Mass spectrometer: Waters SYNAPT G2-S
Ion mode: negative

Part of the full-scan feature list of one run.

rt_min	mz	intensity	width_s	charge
18.94	208.098	2.0e2	32	-
18.99	170.833	2.8e2	70	-
18.99	213.114	2.6e2	23	-
18.99	500.851	2.4e2	78	-
18.99	415.320	2.1e2	38	-
18.99	485.279	1.9e2	37	-
18.99	568.838	1.8e2	17	-
19.04	244.985	2.4e2	116	-
19.04	293.140	2.4e2	32	-
19.04	198.967	2.1e2	20	-
19.04	141.002	2.1e2	32	-
19.09	278.964	2.6e2	116	-
19.09	298.130	2.2e2	18	-
19.09	315.197	2.1e2	29	-
19.09	130.993	2.1e2	37	-
19.09	272.962	2.1e2	32	-
19.14	239.093	2.5e2	20	-
19.14	176.859	2.5e2	32	-
19.14	233.930	2.4e2	29	-
19.14	667.516	2.3e2	32	-
19.14	772.486	2.0e2	37	-
19.19	292.946	2.6e2	40	-
19.19	142.897	2.5e2	46	-
19.19	265.181	2.2e2	35	-
19.19	568.843	2.1e2	26	-
19.19	636.828	1.9e2	34	-
19.19	257.176	1.8e2	24	-
19.24	117.928	2.5e2	35	-
19.24	293.211	2.2e2	18	-
19.24	251.129	2.1e2	18	-
19.24	362.170	1.9e2	17	-
19.29	376.904	2.5e2	49	-
19.29	382.177	2.5e2	29	-
19.29	730.820	2.3e2	14	-
19.29	395.252	2.3e2	26	-
19.29	327.265	2.1e2	32	-
19.29	327.125	2.1e2	26	-
19.37	461.157	2.0e2	43	-
19.37	232.932	1.9e2	14	-
19.42	236.930	1.9e2	20	-
19.42	194.988	1.8e2	21	-
19.42	232.915	1.6e2	21	-
19.47	129.041	2.5e2	21	-
19.52	288.937	2.5e2	21	-
19.52	286.146	2.4e2	18	-
19.52	805.416	1.8e2	12	-
19.52	286.969	1.8e2	12	-
19.57	104.035	2.1e2	12	-
19.57	183.004	1.9e2	18	-
19.57	181.051	1.7e2	18	-
